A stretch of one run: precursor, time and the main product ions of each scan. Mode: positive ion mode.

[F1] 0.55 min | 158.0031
125.0026 → 100
106.9920 → 51
97.0077 → 41
78.9973 → 10
158.0029 → 2
148.0183 → 2

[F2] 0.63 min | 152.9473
130.0168 → 100
102.0220 → 50
107.0009 → 27
120.0326 → 16
148.0272 → 15
88.9904 → 11
112.0063 → 10
84.0115 → 9
125.0114 → 6
129.0206 → 2

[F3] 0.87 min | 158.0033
125.0026 → 100
106.9920 → 49
97.0077 → 41
78.9973 → 9
98.0602 → 2
148.0185 → 2
84.9599 → 2
140.0710 → 2
158.0027 → 2

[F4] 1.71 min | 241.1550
96.0809 → 100
241.1566 → 78
223.1444 → 72
85.0650 → 32
196.1259 → 12
223.1121 → 10
89.0600 → 6
97.0649 → 6
224.0906 → 5
224.1269 → 4
150.0553 → 4
223.0762 → 4
181.0986 → 4
178.0876 → 4

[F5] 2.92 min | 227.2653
100.1121 → 100
209.1650 → 31
83.0857 → 4

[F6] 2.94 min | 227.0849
100.1121 → 100
209.1650 → 30
83.0857 → 4

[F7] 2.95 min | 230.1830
101.1155 → 100
230.1840 → 94
100.1122 → 79
212.1740 → 42
102.1187 → 31
210.1684 → 21
103.1224 → 5
84.0890 → 4
83.0857 → 4
184.0976 → 4
212.0918 → 3
170.1173 → 3
128.1071 → 2
170.0814 → 2

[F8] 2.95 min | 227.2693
100.1121 → 100
209.1650 → 31
83.0857 → 4

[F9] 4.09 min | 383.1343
273.1127 → 100
319.1186 → 99
347.1136 → 96
365.1216 → 93
301.1077 → 89
131.0705 → 82
337.1295 → 66
291.1238 → 61
215.1072 → 61
227.1063 → 61
231.1014 → 61
111.0439 → 59
83.0494 → 58
259.0969 → 56

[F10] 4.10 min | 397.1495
397.1468 → 100
379.1401 → 85
333.1343 → 69
361.1291 → 67
287.1278 → 61
315.1231 → 60
273.1127 → 44
269.1175 → 38
380.1340 → 34
351.1463 → 33
245.1167 → 32
229.1227 → 30
343.1154 → 30
227.1074 → 29

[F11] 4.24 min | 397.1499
397.1448 → 100
333.1346 → 65
315.1227 → 60
361.1287 → 57
379.1418 → 54
287.1281 → 47
351.1449 → 43
273.1126 → 42
319.1190 → 39
241.1224 → 36
227.1070 → 35
269.1176 → 34
297.1122 → 31
380.1340 → 30

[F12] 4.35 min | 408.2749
408.2790 → 100
278.2118 → 91
390.2649 → 54
372.2539 → 28
126.0914 → 11
390.1580 → 9
391.1426 → 8
372.1488 → 6
344.1516 → 5
152.1074 → 5
373.1291 → 5
153.1149 → 4
220.1697 → 4
113.0837 → 4

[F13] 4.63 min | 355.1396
355.1352 → 100
291.1230 → 96
337.1291 → 79
319.1182 → 75
273.1125 → 74
245.1178 → 68
189.0912 → 59
309.1341 → 57
203.1069 → 55
231.1020 → 52
319.1551 → 51
217.1227 → 42
263.1278 → 41
259.0970 → 40

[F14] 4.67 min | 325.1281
325.1238 → 100
307.1187 → 92
261.1119 → 82
279.1232 → 78
289.1075 → 64
215.1070 → 61
233.1173 → 59
243.1017 → 59
219.1016 → 58
243.1383 → 54
201.0912 → 54
261.1478 → 51
247.0961 → 51
289.1438 → 50

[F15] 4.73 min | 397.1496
397.1443 → 100
333.1338 → 69
379.1358 → 61
315.1228 → 54
361.1251 → 53
287.1281 → 52
164.0706 → 50
361.1672 → 43
269.1176 → 42
351.1468 → 40
315.1591 → 40
273.1124 → 39
241.1222 → 37
227.1071 → 36

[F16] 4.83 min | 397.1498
333.1337 → 100
379.1365 → 88
361.1265 → 65
315.1233 → 61
287.1280 → 59
351.1451 → 51
273.1126 → 47
245.1171 → 44
361.1669 → 43
333.1704 → 42
319.1196 → 40
362.1247 → 39
227.1070 → 38
187.1116 → 36

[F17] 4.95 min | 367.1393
367.1368 → 100
349.1285 → 48
303.1233 → 45
321.1339 → 41
349.1661 → 33
331.1546 → 30
331.1177 → 30
285.1486 → 29
275.1282 → 28
257.1172 → 28
215.1067 → 27
285.1127 → 24
303.1597 → 24
229.1226 → 24

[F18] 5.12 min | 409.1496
409.1469 → 100
391.1325 → 31
299.1280 → 24
345.1328 → 23
373.1218 → 21
327.1594 → 21
345.1718 → 21
373.1700 → 20
391.1851 → 17
317.1398 → 17
331.1167 → 16
363.1408 → 16
257.1170 → 15
355.1543 → 15

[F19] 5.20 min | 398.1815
363.1443 → 100
398.1842 → 77
317.1386 → 65
381.1548 → 64
345.1335 → 55
335.1491 → 49
299.1277 → 34
345.1710 → 31
363.1820 → 30
271.1330 → 26
289.1440 → 26
275.1279 → 23
303.1231 → 21
299.1643 → 17

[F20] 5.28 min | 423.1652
423.1600 → 100
405.1525 → 42
359.1475 → 32
387.1404 → 29
313.1437 → 27
341.1389 → 26
377.1611 → 24
317.1388 → 20
345.1331 → 18
253.1228 → 17
341.1757 → 17
183.1163 → 17
95.0493 → 16
119.0857 → 15

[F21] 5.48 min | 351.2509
333.1335 → 100
287.1281 → 86
305.1387 → 72
333.1708 → 71
315.1229 → 59
259.1331 → 58
315.1592 → 57
241.1225 → 57
287.1643 → 52
269.1179 → 47
245.1168 → 45
217.1223 → 44
227.1070 → 44
199.1118 → 43

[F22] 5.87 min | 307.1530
307.1524 → 100
289.1441 → 13
261.1487 → 8
243.1384 → 7
201.1278 → 7
289.1081 → 6
271.1329 → 6
187.1121 → 5
159.1171 → 5
247.1330 → 5
173.1326 → 5
173.0961 → 5
157.1012 → 5
229.1225 → 5

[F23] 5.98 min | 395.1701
395.1674 → 100
377.1570 → 48
331.1542 → 41
359.1488 → 35
313.1436 → 34
285.1486 → 31
271.1328 → 31
349.1649 → 29
317.1385 → 28
125.0598 → 25
187.1118 → 22
257.1536 → 19
161.0965 → 18
289.1442 → 18

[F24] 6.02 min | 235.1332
235.1313 → 100
151.0755 → 59
83.0494 → 54
217.1220 → 28
217.0859 → 22
175.1119 → 22
189.1275 → 21
189.0912 → 19
123.0806 → 17
161.0961 → 15
175.0751 → 14
119.0856 → 14
179.0706 → 13
171.1169 → 13

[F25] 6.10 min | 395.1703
395.1681 → 100
377.1576 → 39
331.1541 → 32
359.1497 → 28
313.1440 → 27
285.1487 → 27
271.1330 → 26
349.1650 → 24
229.1225 → 22
317.1389 → 22
299.1281 → 21
359.1837 → 20
289.1438 → 19
243.1380 → 18

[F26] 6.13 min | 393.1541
393.1519 → 100
375.1817 → 21
375.1424 → 20
329.1757 → 17
357.1703 → 17
99.0443 → 16
329.1384 → 15
311.1647 → 13
269.1525 → 12
283.1695 → 11
147.0806 → 11
107.0857 → 11
157.1012 → 11
347.1467 → 10

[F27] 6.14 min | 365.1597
365.1576 → 100
347.1490 → 28
301.1439 → 21
319.1540 → 19
347.1862 → 17
329.1754 → 15
329.1379 → 14
255.1382 → 13
273.1488 → 13
117.0546 → 13
241.1231 → 12
119.0857 → 12
171.1172 → 12
305.1390 → 11

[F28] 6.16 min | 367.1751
367.1732 → 100
349.1645 → 59
303.1593 → 58
331.1541 → 51
285.1485 → 43
257.1532 → 32
321.1698 → 31
187.1123 → 30
159.1167 → 29
350.1648 → 29
243.1390 → 28
289.1439 → 28
271.1331 → 28
229.1226 → 27

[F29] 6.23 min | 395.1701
395.1681 → 100
377.1570 → 33
331.1545 → 29
359.1487 → 26
271.1330 → 22
313.1435 → 20
285.1485 → 19
289.1433 → 15
349.1627 → 15
303.1600 → 14
243.1387 → 14
109.0650 → 14
317.1389 → 14
299.1279 → 14

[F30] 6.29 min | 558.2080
558.2082 → 100
430.2958 → 84
228.1750 → 23
226.1593 → 16
186.1279 → 13
212.1436 → 9
200.1435 → 8
160.1123 → 8
215.1672 → 6
412.2850 → 6
214.1593 → 5
372.2541 → 5
188.1435 → 4
184.1123 → 3

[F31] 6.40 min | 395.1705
395.1674 → 100
377.1587 → 48
331.1548 → 33
359.1485 → 28
271.1335 → 25
313.1438 → 24
171.1169 → 21
378.1580 → 21
317.1384 → 19
349.1664 → 19
303.1598 → 19
173.0958 → 19
285.1494 → 18
109.0650 → 18

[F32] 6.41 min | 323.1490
323.1470 → 100
305.1385 → 22
305.1748 → 20
259.1335 → 16
277.1433 → 15
287.1281 → 14
287.1643 → 14
217.1227 → 13
259.1696 → 13
245.1173 → 13
231.1380 → 12
203.1069 → 11
171.1171 → 10
213.1275 → 10

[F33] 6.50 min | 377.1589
377.1576 → 100
359.1480 → 17
359.1865 → 13
331.1541 → 12
341.1752 → 10
313.1433 → 9
285.1491 → 8
313.1801 → 8
119.0857 → 7
271.1325 → 7
315.1594 → 7
295.1331 → 6
225.1287 → 6
171.1166 → 6

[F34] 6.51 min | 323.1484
323.1471 → 100
305.1752 → 28
305.1384 → 27
217.1229 → 19
259.1332 → 18
277.1434 → 18
259.1698 → 18
287.1642 → 17
231.1380 → 17
107.0857 → 14
263.1273 → 14
199.1122 → 13
121.1011 → 13
287.1280 → 12

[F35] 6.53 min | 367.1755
367.1733 → 100
349.1645 → 38
303.1594 → 32
331.1545 → 27
257.1538 → 23
285.1487 → 23
332.1581 → 23
321.1705 → 22
271.1333 → 19
261.1496 → 18
289.1438 → 18
107.0857 → 17
243.1390 → 17
215.1071 → 17

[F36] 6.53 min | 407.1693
407.1678 → 100
389.1549 → 21
343.1915 → 15
389.2043 → 12
343.1535 → 11
315.1598 → 11
325.1805 → 10
371.1459 → 10
371.1861 → 9
375.1418 → 9
361.1645 → 9
123.0805 → 9
107.0857 → 9
135.0807 → 9

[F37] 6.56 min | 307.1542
307.1523 → 100
289.1436 → 35
243.1383 → 29
289.1797 → 25
261.1486 → 24
151.0754 → 23
201.1273 → 23
271.1693 → 19
187.1121 → 16
109.1012 → 16
189.1275 → 15
145.1012 → 15
119.0857 → 15
107.0857 → 14

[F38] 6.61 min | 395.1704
395.1666 → 100
377.1544 → 31
331.1539 → 26
377.2036 → 24
359.1867 → 24
285.1489 → 23
303.1588 → 22
271.1330 → 21
359.1498 → 19
331.1910 → 19
119.0855 → 19
313.1442 → 18
121.1013 → 18
133.1012 → 18

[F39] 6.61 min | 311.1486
311.1472 → 100
123.0418 → 49
293.1385 → 48
233.1175 → 45
237.1101 → 41
265.1426 → 38
123.0806 → 34
251.1270 → 33
205.1228 → 32
191.1066 → 29
181.0843 → 28
247.1340 → 27
187.1122 → 26
275.1282 → 25

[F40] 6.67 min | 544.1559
544.1524 → 100
200.1445 → 13
97.0649 → 12
416.2436 → 11
114.0914 → 11
109.0651 → 10
214.1598 → 10
163.1112 → 8
157.1018 → 7
179.0707 → 7
159.0804 → 7
121.0646 → 7
93.0699 → 7
146.0965 → 7

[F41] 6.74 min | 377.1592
377.1574 → 100
359.1862 → 17
359.1487 → 15
331.1539 → 13
341.1760 → 11
313.1437 → 11
271.1331 → 8
313.1805 → 7
341.1381 → 7
145.1011 → 7
317.1756 → 7
133.1013 → 7
345.1318 → 7
299.1645 → 6

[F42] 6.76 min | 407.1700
407.1674 → 100
389.2016 → 17
389.1528 → 16
371.1861 → 12
119.0856 → 11
343.1569 → 11
372.1922 → 11
343.1882 → 10
361.1646 → 10
145.1011 → 10
325.1802 → 9
329.1381 → 9
123.0804 → 9
93.0701 → 9

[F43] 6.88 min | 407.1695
407.1675 → 100
389.1543 → 22
371.1860 → 16
343.1537 → 13
343.1875 → 12
389.1971 → 12
107.0856 → 11
97.0649 → 10
329.1755 → 10
119.0858 → 10
135.0805 → 10
375.1420 → 10
325.1801 → 10
329.1388 → 10

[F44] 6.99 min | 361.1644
361.1627 → 100
343.1540 → 16
315.1593 → 10
297.1485 → 8
343.1919 → 8
269.1541 → 7
157.1012 → 5
325.1440 → 5
255.1384 → 5
301.1440 → 5
187.1120 → 5
251.1432 → 5
97.0650 → 5
283.1334 → 5

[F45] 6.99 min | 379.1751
379.1731 → 100
361.1641 → 31
343.1541 → 20
315.1596 → 19
347.1489 → 19
133.1014 → 19
333.1701 → 16
361.2024 → 16
301.1440 → 14
269.1540 → 14
107.0857 → 13
255.1386 → 12
157.1016 → 12
145.1014 → 11

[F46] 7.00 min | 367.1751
367.1781 → 100
349.1645 → 46
303.1593 → 36
331.1541 → 36
350.1678 → 29
123.0807 → 26
285.1483 → 25
237.1104 → 25
332.1569 → 24
107.0854 → 24
321.1699 → 23
349.2016 → 22
331.1905 → 20
307.1562 → 19

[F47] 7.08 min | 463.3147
463.3204 → 100
119.0858 → 11
427.2134 → 11
431.1681 → 11
123.0807 → 10
95.0494 → 10
109.0650 → 10
399.2220 → 9
93.0699 → 9
107.0860 → 8
381.1677 → 7
185.0962 → 7
159.1176 → 7
91.0542 → 7

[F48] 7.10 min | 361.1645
361.1628 → 100
343.1541 → 17
315.1591 → 12
297.1487 → 11
343.1912 → 7
269.1540 → 6
301.1438 → 6
123.0806 → 5
119.0858 → 5
297.1852 → 5
325.1793 → 5
325.1426 → 5
159.1175 → 5
105.0700 → 4

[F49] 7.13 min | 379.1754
379.1728 → 100
133.1014 → 41
151.1118 → 26
361.1644 → 25
107.0856 → 20
315.1592 → 19
105.0698 → 17
93.0699 → 16
145.1013 → 15
123.1168 → 14
362.1659 → 14
301.1438 → 13
333.1697 → 13
361.2014 → 12

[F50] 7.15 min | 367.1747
367.1722 → 100
237.1104 → 50
349.1650 → 49
137.0578 → 37
123.0416 → 36
303.1591 → 30
257.1538 → 28
285.1487 → 27
289.1427 → 27
350.1672 → 27
271.1332 → 26
107.0859 → 26
332.1563 → 24
331.1863 → 23

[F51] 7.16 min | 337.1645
337.1625 → 100
235.1331 → 43
319.1538 → 40
273.1488 → 37
245.1543 → 27
291.1591 → 25
301.1436 → 25
151.0754 → 24
319.1904 → 23
259.1331 → 19
231.1384 → 19
107.0856 → 18
171.1168 → 18
189.1276 → 18

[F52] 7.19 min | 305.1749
305.1725 → 100
145.1013 → 94
287.1643 → 39
245.1537 → 20
259.1692 → 19
287.1280 → 16
241.1589 → 15
269.1535 → 15
161.0964 → 14
259.1330 → 14
171.1168 → 12
107.0855 → 12
217.1226 → 11
159.1170 → 11

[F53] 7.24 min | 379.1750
379.1724 → 100
361.1644 → 30
315.1588 → 17
343.1535 → 16
255.1374 → 15
333.1696 → 14
301.1433 → 14
107.0856 → 14
95.0856 → 13
269.1537 → 13
343.1910 → 12
347.1481 → 12
319.1544 → 12
213.1276 → 12

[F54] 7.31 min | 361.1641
361.1627 → 100
343.1535 → 17
315.1592 → 11
297.1483 → 8
343.1913 → 8
329.1382 → 5
325.1439 → 5
297.1849 → 5
157.1017 → 5
107.0857 → 5
283.1325 → 5
93.0700 → 5
133.1013 → 5
173.0966 → 5

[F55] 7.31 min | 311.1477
311.1495 → 100
123.0419 → 56
237.1101 → 53
123.0806 → 36
121.1013 → 33
181.0837 → 30
233.1175 → 28
205.1224 → 27
279.1240 → 25
109.0652 → 25
293.1373 → 24
293.1697 → 24
247.1335 → 24
137.0581 → 24

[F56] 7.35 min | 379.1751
379.1732 → 100
361.1641 → 22
315.1591 → 17
343.1862 → 15
343.1573 → 15
361.2050 → 13
133.1013 → 12
173.0961 → 12
255.1390 → 12
81.0701 → 11
157.1014 → 11
347.1472 → 11
109.0649 → 11
333.1692 → 11

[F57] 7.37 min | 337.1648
337.1629 → 100
319.1542 → 37
235.1331 → 22
291.1598 → 20
273.1505 → 20
277.1431 → 18
319.1908 → 17
259.1335 → 15
273.1852 → 15
217.1234 → 15
301.1436 → 14
107.0858 → 14
301.1801 → 14
145.1014 → 13

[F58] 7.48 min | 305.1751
305.1727 → 100
287.1641 → 57
173.0963 → 48
259.1699 → 31
245.1533 → 30
245.1155 → 22
109.0650 → 22
269.1549 → 20
171.1174 → 20
157.1017 → 20
237.1091 → 19
185.0962 → 19
199.1124 → 19
203.1072 → 18

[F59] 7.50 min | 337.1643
235.1330 → 100
337.1629 → 69
97.0284 → 34
151.0755 → 33
123.0805 → 23
319.1544 → 22
121.0646 → 21
319.1909 → 19
273.1491 → 19
207.1378 → 19
189.1274 → 17
301.1810 → 15
175.1121 → 15
291.1599 → 14

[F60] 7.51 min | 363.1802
363.1782 → 100
345.1695 → 27
299.1643 → 20
317.1750 → 15
285.1488 → 14
303.1587 → 13
327.1583 → 12
267.1381 → 10
171.1168 → 10
271.1699 → 10
159.1167 → 9
109.0647 → 9
257.1535 → 9
157.1013 → 8

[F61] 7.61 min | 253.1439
121.1013 → 100
175.1120 → 75
253.1417 → 60
147.1171 → 49
193.1227 → 49
107.0857 → 39
221.1176 → 34
133.1013 → 33
235.1333 → 26
207.1381 → 26
165.1279 → 25
157.1015 → 23
119.0857 → 22
105.0701 → 22

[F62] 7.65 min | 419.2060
419.2121 → 100
123.0418 → 18
401.1993 → 12
137.0580 → 11
95.0857 → 10
387.1418 → 9
109.0651 → 9
135.0807 → 9
133.1011 → 9
197.0789 → 9
97.0652 → 8
121.1013 → 8
109.1013 → 7
107.0856 → 7

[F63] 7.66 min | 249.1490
95.0492 → 100
249.1518 → 75
231.1381 → 20
189.1276 → 17
207.1382 → 17
107.0855 → 15
189.0913 → 14
111.0806 → 13
203.1434 → 12
119.0858 → 12
231.1018 → 11
153.0908 → 10
203.1067 → 10
175.0754 → 10

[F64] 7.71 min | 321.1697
321.1678 → 100
303.1588 → 13
257.1537 → 9
275.1644 → 8
261.1486 → 6
215.1431 → 5
285.1486 → 5
243.1388 → 5
157.1013 → 4
187.1117 → 4
109.0651 → 4
107.0857 → 4
159.1177 → 4
119.0857 → 4

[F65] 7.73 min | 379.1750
379.1729 → 100
361.1633 → 28
361.2028 → 20
343.1915 → 19
319.1530 → 18
315.1598 → 17
145.1012 → 15
123.0807 → 15
347.1466 → 15
315.1958 → 14
343.1525 → 14
131.0858 → 13
177.0909 → 13
319.1917 → 13

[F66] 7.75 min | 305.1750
305.1729 → 100
287.1644 → 47
245.1535 → 25
259.1689 → 22
203.1070 → 19
159.1169 → 19
247.1327 → 18
187.1119 → 17
171.1172 → 16
157.1015 → 15
119.0857 → 15
199.1479 → 15
287.1282 → 14
269.1541 → 14

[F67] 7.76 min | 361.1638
361.1625 → 100
343.1911 → 10
343.1536 → 9
315.1588 → 9
329.1375 → 7
301.1422 → 6
157.1010 → 6
97.0649 → 6
255.1383 → 5
297.1851 → 5
227.1429 → 5
283.1694 → 5
269.1541 → 5
145.1014 → 5

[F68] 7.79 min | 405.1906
405.1884 → 100
387.1776 → 12
133.1013 → 9
95.0857 → 8
369.2064 → 8
97.0649 → 8
173.0962 → 8
359.1854 → 7
373.1641 → 7
161.0960 → 7
159.0812 → 7
121.1013 → 6
341.1774 → 6
107.0856 → 6

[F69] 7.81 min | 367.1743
367.1762 → 100
237.1102 → 41
123.0419 → 37
137.0578 → 30
123.0805 → 25
179.0688 → 24
109.0648 → 19
350.1664 → 18
303.1589 → 18
195.1001 → 17
304.1621 → 16
95.0856 → 16
107.0858 → 16
349.1653 → 16

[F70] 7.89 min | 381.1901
381.1923 → 100
195.1010 → 41
209.0795 → 39
193.0845 → 37
237.1105 → 28
363.1789 → 27
364.1854 → 26
123.0419 → 25
123.0805 → 22
349.1640 → 22
345.1689 → 21
137.0965 → 20
107.0856 → 20
93.0700 → 19

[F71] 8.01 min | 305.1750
305.1720 → 100
287.1645 → 33
259.1701 → 18
151.0757 → 16
161.0959 → 16
245.1540 → 16
163.0757 → 15
205.1224 → 14
159.1172 → 13
157.1012 → 13
171.1169 → 13
187.1118 → 12
269.1541 → 12
241.1595 → 12

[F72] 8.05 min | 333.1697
333.1679 → 100
287.1640 → 19
315.1594 → 17
315.1960 → 15
269.1541 → 14
227.1431 → 12
255.1375 → 12
95.0858 → 11
213.1276 → 11
145.1014 → 10
105.0700 → 10
273.1492 → 10
171.1169 → 10
187.1120 → 9

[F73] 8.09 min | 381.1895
381.1938 → 100
193.0848 → 32
209.0784 → 28
123.0419 → 27
123.0804 → 20
97.0650 → 18
364.1837 → 18
237.1106 → 17
135.0804 → 16
251.1258 → 16
119.0855 → 15
145.1010 → 14
163.0748 → 14
323.1467 → 14

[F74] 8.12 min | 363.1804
363.1783 → 100
345.1691 → 31
299.1644 → 17
317.1746 → 16
257.1531 → 13
303.1591 → 13
345.2064 → 13
285.1488 → 12
327.1587 → 11
331.1536 → 11
97.0649 → 11
271.1698 → 10
243.1380 → 10
123.0804 → 9

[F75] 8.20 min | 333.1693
333.1678 → 100
315.1591 → 21
315.1961 → 15
287.1641 → 13
273.1475 → 11
275.1262 → 11
135.0804 → 9
301.1438 → 9
213.1272 → 8
297.1483 → 8
119.0858 → 8
145.1015 → 8
171.1167 → 8
269.1538 → 8

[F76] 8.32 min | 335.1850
335.1836 → 100
317.1748 → 28
303.1591 → 26
299.1646 → 15
109.0649 → 15
271.1692 → 15
289.1799 → 15
123.0805 → 14
119.0858 → 14
207.1385 → 13
275.1630 → 13
187.1115 → 13
257.1541 → 12
121.1011 → 12

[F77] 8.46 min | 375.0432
375.0433 → 100
247.1307 → 57
329.1275 → 4
357.1675 → 3
207.1376 → 3
331.1891 → 3
311.1186 → 2
189.1275 → 2
97.0648 → 2
357.2062 → 2
285.1394 → 2
303.1478 → 2
119.0858 → 2
343.1549 → 2

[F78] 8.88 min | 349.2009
349.1989 → 100
257.1537 → 51
331.1908 → 35
285.1849 → 32
219.1024 → 28
275.1643 → 27
313.1803 → 25
193.0861 → 23
203.1071 → 23
221.1175 → 22
211.1482 → 19
229.1230 → 19
303.1956 → 17
247.0966 → 17

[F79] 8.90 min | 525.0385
525.0392 → 100
123.0419 → 11
209.0780 → 7
137.0576 → 6
193.0838 → 6
223.0941 → 6
99.0444 → 6
237.1100 → 5
123.0802 → 5
374.2473 → 5
125.0599 → 5
149.0959 → 5
81.0701 → 4
184.1197 → 3

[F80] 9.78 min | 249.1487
249.1527 → 100
85.0650 → 94
231.1382 → 72
179.0704 → 26
135.0806 → 25
175.1117 → 21
149.0600 → 19
121.1013 → 15
203.1431 → 10
189.1278 → 10
81.0701 → 7
107.0857 → 7
151.0754 → 7
189.0896 → 7

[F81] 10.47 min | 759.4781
357.1472 → 100
691.3055 → 43
361.2357 → 24
123.0417 → 17
421.2331 → 11
137.0573 → 6
263.8397 → 4
83.9486 → 3

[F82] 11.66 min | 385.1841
385.1806 → 100
123.0417 → 57
237.1099 → 36
137.0574 → 29
197.0786 → 24
311.1472 → 19
255.1204 → 13
179.0680 → 10
181.0837 → 10
193.0840 → 9
121.0625 → 6
183.0628 → 5
251.1252 → 5
177.0887 → 5

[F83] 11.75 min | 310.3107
310.3065 → 100
97.1014 → 66
83.0858 → 52
275.2744 → 42
293.2851 → 42
135.1170 → 42
81.0700 → 36
252.1290 → 35
114.0916 → 33
109.1012 → 33
95.0856 → 33
111.1168 → 33
121.1011 → 30
111.0805 → 21

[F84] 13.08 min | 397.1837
397.1781 → 100
209.0785 → 97
123.0417 → 83
237.1096 → 52
193.0829 → 40
267.1210 → 33
379.3165 → 31
137.0575 → 28
207.0991 → 24
121.0623 → 21
179.0675 → 21
223.0956 → 14
309.1686 → 14
225.0733 → 13

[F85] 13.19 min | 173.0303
150.0143 → 100
122.0193 → 62
132.0037 → 20
149.9406 → 17
99.0034 → 11
90.9033 → 6
131.9299 → 5
173.0303 → 4
97.0077 → 2
145.0353 → 2

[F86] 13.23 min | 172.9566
150.0143 → 100
122.0194 → 61
132.0037 → 19
149.9406 → 16
99.0034 → 12
90.9034 → 7
131.9299 → 5
97.0077 → 3

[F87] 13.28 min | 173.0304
150.0143 → 100
122.0193 → 62
149.9406 → 22
132.0037 → 18
99.0033 → 11
90.9033 → 8
131.9299 → 7
173.0302 → 4
97.0078 → 2
104.0086 → 2

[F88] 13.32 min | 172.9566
150.0143 → 100
122.0193 → 62
149.9406 → 26
132.0037 → 18
99.0034 → 11
90.9033 → 9
131.9299 → 8
97.0077 → 3
167.9513 → 2

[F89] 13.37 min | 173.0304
150.0143 → 100
122.0193 → 62
149.9406 → 34
132.0036 → 18
90.9033 → 11
99.0034 → 11
131.9299 → 10
167.9510 → 3
173.0303 → 2
97.0077 → 2

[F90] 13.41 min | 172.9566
150.0143 → 100
122.0193 → 61
149.9406 → 43
132.0037 → 18
90.9033 → 15
131.9299 → 14
99.0034 → 11
167.9512 → 4
97.0077 → 3
149.9810 → 2

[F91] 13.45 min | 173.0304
150.0143 → 100
122.0193 → 58
149.9406 → 52
90.9033 → 18
132.0036 → 18
131.9299 → 16
99.0033 → 10
167.9511 → 4
149.9807 → 3
173.0301 → 3
97.0077 → 2
148.9773 → 2

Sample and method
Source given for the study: environmental samples
Acquired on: Q Exactive
Setting: dark incubation experiment
Material: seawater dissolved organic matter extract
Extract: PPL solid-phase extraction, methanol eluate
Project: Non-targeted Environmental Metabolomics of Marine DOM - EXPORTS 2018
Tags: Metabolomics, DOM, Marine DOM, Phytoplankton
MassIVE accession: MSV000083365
